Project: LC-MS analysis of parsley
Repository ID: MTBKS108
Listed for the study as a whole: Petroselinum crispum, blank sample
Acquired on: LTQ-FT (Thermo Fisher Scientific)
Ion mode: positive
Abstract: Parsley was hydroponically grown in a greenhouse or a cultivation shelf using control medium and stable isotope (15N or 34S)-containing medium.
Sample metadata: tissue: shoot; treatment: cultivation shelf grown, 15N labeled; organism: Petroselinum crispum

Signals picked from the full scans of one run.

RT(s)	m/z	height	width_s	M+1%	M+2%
2420	471.128	2.1e4	16	15	-
2422	451.183	4.1e4	20	11	-
2422	683.220	3.8e4	22	18	-
2422	461.094	2.4e4	11	15	-
2422	453.235	2.4e4	16	15	-
2422	417.074	1.8e4	29	-	-
2422	287.113	1.5e4	11	-	-
2424	465.235	6.0e4	11	11	-
2424	231.051	4.6e4	13	7	-
2424	345.117	2.8e4	22	9	-
2424	667.246	2.0e4	20	19	-
2424	511.241	1.6e4	27	15	-
2426	368.193	1.0e5	25	7	-
2426	451.066	4.8e4	22	12	-
2426	698.175	2.6e4	20	51	10
2426	290.088	1.8e4	25	-	-
2428	361.091	1.1e5	22	7	4
2428	511.159	2.2e4	18	-	-
2428	1020.307	2.0e4	16	79	28
2431	341.101	9.8e4	29	-	-
2431	477.175	5.5e4	13	15	-
2431	249.061	3.8e4	25	-	-
2431	697.165	1.8e4	16	-	-
2431	627.253	1.6e4	20	-	-
2433	389.218	5.3e4	13	-	-
2433	484.277	4.4e4	16	14	-
2433	418.081	1.9e4	29	10	-
2433	461.201	1.6e4	16	17	-
2435	607.205	8.9e4	23	19	4
2435	669.300	2.2e4	20	21	-
2435	551.215	2.1e4	13	20	-
2437	393.177	2.7e4	22	10	-
2437	453.190	2.4e4	18	-	-
2437	410.204	1.9e4	16	-	-
2437	492.246	1.6e4	16	-	-
2440	441.235	1.5e4	11	-	-
2442	783.166	1.1e5	18	22	4
2442	436.219	2.9e4	16	12	-
2444	517.230	1.3e5	14	16	-
2444	323.208	6.1e4	9	-	-
2444	843.224	5.7e4	14	24	8
2444	455.133	4.5e4	11	12	-
2444	462.235	2.6e4	11	17	-
2444	339.109	1.8e4	7	-	-
2447	513.293	2.8e4	16	12	-
2449	472.277	7.1e4	18	13	-
2449	479.212	4.0e4	16	9	-
2449	609.278	3.5e4	14	16	-
2449	473.204	1.7e4	21	20	-
2449	488.272	1.5e4	14	-	-
2451	465.235	4.6e4	16	15	-
2453	480.246	9.6e4	16	15	-
2453	507.165	4.3e4	28	17	-
2453	479.183	1.9e4	14	16	-
2456	495.152	9.3e4	16	16	-
2456	385.187	9.2e4	16	11	-
2456	515.227	3.5e4	9	17	-
2456	501.175	1.5e4	19	18	-
2458	489.211	6.1e4	16	14	-
2458	339.093	5.2e4	14	7	-
2458	530.189	4.5e4	16	12	-
2458	321.083	1.6e4	16	-	-
2458	479.155	1.4e4	16	-	-
2460	339.108	1.1e5	25	10	-
2460	425.146	5.3e4	16	10	-
2463	441.104	1.9e4	21	13	-
2465	533.261	3.9e4	12	15	-
2465	492.246	2.1e4	19	14	-
2465	350.219	1.7e4	14	-	-
2465	647.221	1.5e4	19	27	-
2467	432.152	6.9e4	23	9	-
2467	363.181	5.5e4	16	10	-
2467	415.125	2.5e4	21	10	-
2467	429.177	2.0e4	14	15	-
2467	453.081	1.7e4	19	14	-
2467	327.160	1.6e4	16	14	-
2467	525.235	1.4e4	14	17	-
2470	542.262	9.4e4	16	17	-
2470	345.171	7.7e4	16	13	25
2470	373.114	7.5e4	21	9	-
2472	412.219	9.1e4	16	10	-
2472	535.241	2.7e4	12	17	-
2472	787.270	2.1e4	19	-	-
2472	623.267	1.9e4	12	28	-
2472	464.215	1.7e4	14	15	-
2474	507.209	9.7e4	12	13	-
2474	570.278	6.3e4	12	16	-
2474	521.131	3.3e4	16	14	-
2474	387.203	1.7e4	19	-	-
2477	444.246	2.5e4	12	14	-
2481	511.173	7.2e4	19	13	-
2481	309.192	1.8e4	14	-	-
2481	551.236	1.8e4	14	17	-
2481	484.277	1.8e4	16	18	-
2484	482.261	8.6e4	14	15	-
2484	467.250	4.7e4	14	13	-
2484	465.235	4.1e4	14	14	-
2484	545.225	3.9e4	14	16	-
2484	609.278	3.7e4	14	20	-
2484	383.208	3.5e4	19	13	-
2484	510.293	2.0e4	14	14	-
2484	637.273	1.6e4	14	21	-
2484	447.224	1.5e4	16	13	-
2484	458.261	1.5e4	14	15	-
2486	685.404	3.3e4	16	23	-
2486	389.218	2.6e4	32	14	-
2486	503.191	1.9e4	12	16	31
2491	547.241	8.0e4	16	15	-
2491	512.236	4.7e4	12	13	-
2491	350.219	1.5e4	14	16	-
2493	352.161	2.0e4	23	11	-
2493	563.177	1.9e4	18	-	-
2493	429.172	1.9e4	11	15	-
2493	399.167	1.6e4	48	-	-
2495	309.134	6.9e4	14	10	-
2495	499.240	2.9e4	14	15	-
2495	345.155	2.9e4	14	11	-
2495	803.291	1.7e4	14	39	-
2495	245.081	1.5e4	14	-	-
2498	765.228	1.8e4	20	37	11
2498	281.139	1.4e4	13	-	-
2500	323.207	7.3e4	13	-	-
2500	472.277	7.1e4	13	10	-
2500	478.230	2.1e4	18	16	-
2500	617.305	1.5e4	13	32	-
2502	551.215	6.0e4	16	16	-
2502	670.238	5.2e4	22	20	-
2502	762.322	2.9e4	18	-	-
2502	581.189	2.1e4	13	25	-
2504	327.108	8.4e4	22	10	-
2504	383.171	7.1e4	18	11	-
2504	349.090	4.5e4	18	-	-
2504	419.193	3.8e4	18	14	-
2504	680.171	3.8e4	20	63	-
2504	506.189	3.5e4	18	18	-
2504	325.114	2.0e4	20	-	-
2504	581.247	1.9e4	16	18	-
2504	672.185	1.8e4	22	72	-
2504	843.725	1.6e4	18	32	-
2504	509.134	1.5e4	22	44	-
2504	653.211	1.4e4	20	26	-
2506	707.130	1.2e5	22	17	5
2506	365.064	1.1e5	27	10	3
2506	608.222	8.3e4	18	14	-
2506	519.188	8.1e4	16	15	-
2506	411.115	4.1e4	18	10	-
2506	675.194	3.2e4	22	24	-
2506	464.251	3.0e4	16	14	-
2506	429.141	2.8e4	16	14	-
2506	457.149	2.6e4	16	15	-
2506	677.169	2.6e4	25	-	-
2506	706.124	2.1e4	22	-	-
2506	799.216	2.0e4	16	27	-
2506	427.219	1.7e4	9	14	-
2506	691.168	1.5e4	22	25	-
2509	445.136	6.3e4	20	11	-
2509	517.120	2.2e4	22	38	-
2509	616.264	1.7e4	16	18	-
2511	434.204	3.0e4	27	-	-
2513	492.247	3.4e4	18	16	-
2513	473.192	1.6e4	23	-	-
2516	535.277	1.3e5	14	17	-
2516	843.224	8.0e4	14	21	-
2516	518.262	2.7e4	16	18	-
2518	609.148	1.2e5	14	14	-
2518	339.109	6.9e4	9	-	-
2518	537.127	4.3e4	23	12	-
2518	425.094	2.0e4	39	15	-
2520	413.110	3.0e4	18	13	-
2520	437.219	2.4e4	14	14	-
2520	445.181	2.2e4	18	13	-
2520	413.136	1.9e4	16	13	-
2522	451.066	1.7e4	23	12	-
2525	443.193	8.6e4	14	14	-
2525	535.241	4.8e4	14	15	4
2525	899.251	4.1e4	12	22	8
2525	510.293	1.8e4	14	24	-
2525	732.333	1.8e4	12	28	-
2525	455.170	1.6e4	14	-	-
2527	482.262	9.7e4	16	10	-
2527	339.108	7.8e4	14	11	-
2527	385.187	6.7e4	14	10	-
2527	549.293	5.7e4	14	16	-
2527	522.293	4.1e4	14	14	-
2527	390.177	4.1e4	16	10	-
2527	389.219	2.0e4	14	15	-
2527	979.294	1.8e4	14	34	-
2529	657.273	1.1e5	19	22	2
2529	480.246	3.9e4	34	14	-
2529	547.242	2.3e4	16	-	-
2534	727.212	1.1e5	19	24	4
2536	585.242	5.0e4	35	-	-
2536	449.240	3.3e4	12	12	-
2536	631.234	2.2e4	12	22	8
2536	363.143	2.1e4	16	10	-
2536	533.204	1.9e4	16	19	-
2539	370.245	1.1e5	14	9	-
2539	342.213	7.3e4	14	9	-
2539	484.277	6.5e4	14	12	-
2539	323.208	2.2e4	14	-	-
